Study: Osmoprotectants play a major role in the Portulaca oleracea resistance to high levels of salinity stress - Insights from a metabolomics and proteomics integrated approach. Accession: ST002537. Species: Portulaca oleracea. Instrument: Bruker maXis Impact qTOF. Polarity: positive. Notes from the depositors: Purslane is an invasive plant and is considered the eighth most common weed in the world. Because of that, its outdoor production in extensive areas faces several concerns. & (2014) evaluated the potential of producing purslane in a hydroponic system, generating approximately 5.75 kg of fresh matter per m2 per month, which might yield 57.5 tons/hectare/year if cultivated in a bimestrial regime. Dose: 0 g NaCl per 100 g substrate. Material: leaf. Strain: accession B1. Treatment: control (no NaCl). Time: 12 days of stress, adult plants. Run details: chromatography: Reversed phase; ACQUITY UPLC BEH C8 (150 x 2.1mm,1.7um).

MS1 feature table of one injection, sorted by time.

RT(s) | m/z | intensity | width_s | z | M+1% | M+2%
122 | 408.312 | 1.1e3 | 5 | - | - | -
123 | 955.183 | 1.3e3 | 9 | - | - | -
123 | 796.545 | 1.2e3 | 10 | - | - | -
123 | 433.332 | 8.3e2 | 18 | - | - | -
123 | 1231.516 | 8.1e2 | 4 | - | - | -
123 | 1043.524 | 2.0e3 | 6 | 1 | 69 | 34
123 | 571.472 | 1.9e3 | 5 | 1 | 46 | -
123 | 1021.540 | 1.6e3 | 6 | 1 | 77 | -
123 | 480.377 | 8.6e2 | 8 | - | - | -
123 | 462.366 | 8.2e2 | 5 | - | - | -
124 | 961.045 | 1.4e3 | 4 | - | - | -
124 | 959.957 | 1.3e3 | 3 | - | - | -
124 | 765.468 | 9.8e2 | 5 | - | - | -
124 | 613.482 | 2.1e3 | 5 | - | - | -
124 | 971.534 | 1.4e3 | 5 | 1 | 76 | -
125 | 1111.514 | 1.8e3 | 5 | - | - | -
125 | 990.500 | 1.6e3 | 6 | 1 | 93 | 47
125 | 479.374 | 1.6e3 | 12 | - | - | -
125 | 960.027 | 1.4e3 | 4 | 3 | 125 | -
125 | 614.486 | 1.3e3 | 6 | - | - | -
125 | 966.577 | 1.2e3 | 4 | - | - | -
125 | 324.152 | 1.1e3 | 17 | - | - | -
125 | 1058.490 | 1.1e3 | 5 | 1 | 104 | -
125 | 960.296 | 1.1e3 | 3 | - | - | -
125 | 957.064 | 9.6e2 | 5 | - | - | -
125 | 1030.543 | 8.9e2 | 5 | - | - | -
125 | 937.589 | 1.4e3 | 4 | - | - | -
125 | 776.539 | 1.3e3 | 4 | - | - | -
125 | 1163.533 | 1.2e3 | 7 | 1 | 88 | -
125 | 372.320 | 1.1e3 | 48 | - | - | -
125 | 549.407 | 1.1e3 | 8 | - | - | -
125 | 1126.474 | 9.3e2 | 5 | 1 | 85 | -
125 | 1065.499 | 8.4e2 | 3 | - | - | -
126 | 436.278 | 1.1e3 | 93 | - | - | -
126 | 1101.502 | 1.0e3 | 4 | 1 | 80 | -
126 | 313.275 | 8.1e2 | 10 | - | - | -
127 | 307.263 | 1.6e3 | 6 | - | - | -
127 | 354.285 | 8.0e2 | 11 | - | - | -
127 | 855.499 | 2.0e3 | 4 | 1 | 55 | -
127 | 435.349 | 1.5e3 | 7 | - | - | -
127 | 722.514 | 8.0e2 | 9 | - | - | -
128 | 877.482 | 1.0e3 | 3 | - | - | -
128 | 457.260 | 1.6e3 | 28 | - | - | -
128 | 322.915 | 1.0e3 | 12 | - | - | -
128 | 896.643 | 8.0e2 | 3 | - | - | -
129 | 284.958 | 1.7e3 | 18 | - | - | -
129 | 299.258 | 8.1e2 | 15 | - | - | -
130 | 310.913 | 1.2e3 | 18 | - | - | -
130 | 868.123 | 8.7e2 | 10 | - | - | -
130 | 429.374 | 8.2e2 | 2 | - | - | -
130 | 306.895 | 8.0e2 | 8 | - | - | -
130 | 315.157 | 1.0e3 | 19 | - | - | -
130 | 810.080 | 9.7e2 | 5 | - | - | -
130 | 818.555 | 9.1e2 | 7 | - | - | -
130 | 897.142 | 8.0e2 | 10 | - | - | -
131 | 573.488 | 2.0e3 | 12 | - | - | -
131 | 717.447 | 1.2e3 | 8 | 1 | 66 | -
131 | 312.326 | 1.1e3 | 5 | - | - | -
131 | 431.240 | 9.3e2 | 7 | - | - | -
131 | 925.663 | 8.6e2 | 14 | 2 | 79 | -
131 | 763.532 | 1.5e3 | 7 | 1 | 67 | -
131 | 695.465 | 1.3e3 | 7 | - | - | -
131 | 739.430 | 9.6e2 | 4 | - | - | -
131 | 725.566 | 8.9e2 | 8 | - | - | -
131 | 780.557 | 8.8e2 | 6 | 2 | 80 | -
131 | 751.538 | 8.1e2 | 7 | - | - | -
132 | 1210.812 | 1.3e3 | 5 | 1 | 82 | -
132 | 593.276 | 1.0e3 | 5 | - | - | -
132 | 345.137 | 1.0e3 | 4 | - | - | -
132 | 486.307 | 1.0e3 | 7 | - | - | -
132 | 597.486 | 9.2e2 | 4 | - | - | -
132 | 642.803 | 8.4e2 | 4 | - | - | -
133 | 767.483 | 1.3e3 | 7 | - | - | -
133 | 356.910 | 1.1e3 | 22 | - | - | -
133 | 322.319 | 2.0e3 | 6 | - | - | -
133 | 742.538 | 1.9e3 | 6 | 1 | 54 | -
133 | 329.243 | 1.2e3 | 3 | - | - | -
133 | 935.568 | 1.1e3 | 4 | - | - | -
133 | 574.490 | 9.4e2 | 12 | - | - | -
134 | 906.717 | 1.2e3 | 3 | - | - | -
134 | 317.245 | 9.7e2 | 5 | - | - | -
134 | 378.299 | 9.6e2 | 5 | - | - | -
134 | 836.559 | 9.0e2 | 5 | - | - | -
134 | 406.330 | 8.0e2 | 2 | - | - | -
135 | 675.676 | 1.9e3 | 4 | - | - | -
135 | 424.897 | 1.0e3 | 15 | - | - | -
135 | 676.680 | 1.6e3 | 4 | - | - | -
135 | 523.864 | 1.4e3 | 47 | - | - | -
135 | 471.796 | 9.2e2 | 6 | - | - | -
135 | 697.659 | 8.7e2 | 4 | - | - | -
136 | 303.304 | 1.4e3 | 5 | - | - | -
136 | 331.923 | 9.8e2 | 14 | - | - | -
136 | 720.191 | 8.5e2 | 16 | - | - | -
136 | 371.227 | 1.1e3 | 18 | - | - | -
137 | 304.896 | 1.5e3 | 13 | - | - | -
137 | 300.897 | 9.2e2 | 10 | - | - | -
137 | 926.162 | 8.0e2 | 8 | - | - | -
137 | 359.318 | 1.0e3 | 4 | - | - | -
137 | 495.833 | 1.0e3 | 48 | - | - | -
138 | 362.926 | 1.4e3 | 21 | - | - | -
138 | 533.415 | 1.2e3 | 8 | - | - | -
138 | 600.451 | 9.4e2 | 7 | - | - | -
138 | 285.222 | 8.5e2 | 3 | - | - | -
139 | 591.418 | 1.7e3 | 9 | - | - | -
139 | 476.366 | 1.5e3 | 11 | - | - | -
139 | 429.316 | 1.3e3 | 8 | - | - | -
139 | 452.393 | 9.5e2 | 6 | - | - | -
139 | 494.565 | 9.4e2 | 2 | - | - | -
139 | 797.583 | 8.4e2 | 5 | - | - | -
139 | 345.258 | 1.5e3 | 9 | - | - | -
139 | 1097.562 | 1.1e3 | 4 | - | - | -
139 | 783.503 | 1.1e3 | 5 | - | - | -
139 | 327.079 | 1.0e3 | 4 | - | - | -
139 | 465.319 | 9.0e2 | 4 | - | - | -
139 | 795.504 | 8.6e2 | 3 | - | - | -
139 | 346.261 | 8.3e2 | 4 | - | - | -
140 | 549.408 | 1.3e3 | 27 | - | - | -
140 | 608.396 | 1.2e3 | 6 | - | - | -
140 | 1029.573 | 1.2e3 | 6 | - | - | -
140 | 333.258 | 9.6e2 | 8 | - | - | -
141 | 591.418 | 1.7e3 | 9 | - | - | -
141 | 607.393 | 1.3e3 | 9 | - | - | -
141 | 567.421 | 1.1e3 | 9 | - | - | -
141 | 420.320 | 1.1e3 | 13 | - | - | -
141 | 592.422 | 1.4e3 | 8 | - | - | -
141 | 857.515 | 1.4e3 | 7 | - | - | -
141 | 599.447 | 1.3e3 | 10 | - | - | -
141 | 778.233 | 1.0e3 | 12 | - | - | -
141 | 477.368 | 8.5e2 | 11 | - | - | -
142 | 473.829 | 9.6e2 | 29 | - | - | -
142 | 389.135 | 8.9e2 | 5 | - | - | -
143 | 331.261 | 1.9e3 | 6 | - | - | -
143 | 879.496 | 1.2e3 | 4 | - | - | -
143 | 809.577 | 9.1e2 | 8 | - | - | -
143 | 388.255 | 1.0e3 | 21 | - | - | -
143 | 751.537 | 8.3e2 | 6 | - | - | -
144 | 489.806 | 1.5e3 | 19 | - | - | -
144 | 470.333 | 1.2e3 | 21 | - | - | -
144 | 442.303 | 1.2e3 | 10 | - | - | -
144 | 312.327 | 1.1e3 | 5 | - | - | -
144 | 758.473 | 1.0e3 | 5 | - | - | -
144 | 936.493 | 8.2e2 | 4 | - | - | -
144 | 838.599 | 8.2e2 | 13 | - | - | -
145 | 862.571 | 2.0e3 | 6 | - | - | -
145 | 324.153 | 1.0e3 | 11 | - | - | -
145 | 587.358 | 9.4e2 | 20 | - | - | -
145 | 353.267 | 8.1e2 | 22 | - | - | -
145 | 393.336 | 1.2e3 | 4 | - | - | -
145 | 693.447 | 1.2e3 | 6 | - | - | -
145 | 868.511 | 1.1e3 | 5 | - | - | -
145 | 954.688 | 9.7e2 | 6 | - | - | -
145 | 671.465 | 8.9e2 | 6 | - | - | -
146 | 393.294 | 9.2e2 | 7 | - | - | -
146 | 987.604 | 8.7e2 | 4 | - | - | -
146 | 928.535 | 9.1e2 | 4 | - | - | -
147 | 863.576 | 1.0e3 | 6 | - | - | -
147 | 934.494 | 1.6e3 | 8 | - | - | -
147 | 573.489 | 1.3e3 | 7 | - | - | -
147 | 681.494 | 9.0e2 | 21 | - | - | -
147 | 452.397 | 8.0e2 | 10 | - | - | -
148 | 982.647 | 1.4e3 | 3 | 1 | 45 | -
148 | 697.481 | 1.3e3 | 9 | - | - | -
148 | 599.503 | 1.2e3 | 9 | - | - | -
148 | 371.228 | 9.2e2 | 8 | - | - | -
148 | 468.390 | 8.8e2 | 2 | - | - | -
148 | 341.307 | 8.3e2 | 8 | - | - | -
148 | 818.510 | 1.4e3 | 6 | - | - | -
148 | 716.514 | 1.2e3 | 10 | - | - | -
148 | 719.463 | 1.2e3 | 11 | 1 | 68 | -
148 | 964.423 | 1.1e3 | 6 | 1 | 77 | -
148 | 752.040 | 9.0e2 | 5 | - | - | -
148 | 810.080 | 8.5e2 | 8 | - | - | -
149 | 796.876 | 1.3e3 | 5 | - | - | -
149 | 939.450 | 1.2e3 | 8 | - | - | -
149 | 698.482 | 9.4e2 | 4 | - | - | -
149 | 308.195 | 9.1e2 | 5 | - | - | -
149 | 757.525 | 1.6e3 | 5 | - | - | -
149 | 949.460 | 1.1e3 | 7 | - | - | -
149 | 806.575 | 9.0e2 | 7 | - | - | -
149 | 839.494 | 8.8e2 | 6 | - | - | -
150 | 820.593 | 1.4e3 | 7 | 1 | 54 | -
150 | 663.454 | 1.2e3 | 51 | - | - | -
150 | 798.235 | 1.7e3 | 6 | 1 | 63 | -
150 | 859.488 | 1.7e3 | 8 | 1 | 67 | -
150 | 337.273 | 1.6e3 | 5 | - | - | -
150 | 744.556 | 1.5e3 | 7 | - | - | -
150 | 793.131 | 1.5e3 | 5 | 1 | 63 | -
150 | 793.980 | 1.4e3 | 4 | - | - | -
150 | 333.243 | 1.4e3 | 7 | - | - | -
150 | 798.944 | 1.4e3 | 3 | - | - | -
150 | 881.476 | 1.4e3 | 7 | 1 | 77 | -
150 | 828.449 | 1.3e3 | 8 | 1 | 77 | -
150 | 797.820 | 1.1e3 | 6 | - | - | -
150 | 766.548 | 1.1e3 | 12 | - | - | -
150 | 433.332 | 1.1e3 | 33 | - | - | -
150 | 1344.916 | 9.0e2 | 8 | - | - | -
151 | 289.289 | 1.9e3 | 6 | - | - | -
151 | 917.470 | 1.9e3 | 9 | 1 | 58 | 39
151 | 793.227 | 1.7e3 | 4 | - | - | -
151 | 927.474 | 1.1e3 | 7 | 1 | 61 | -
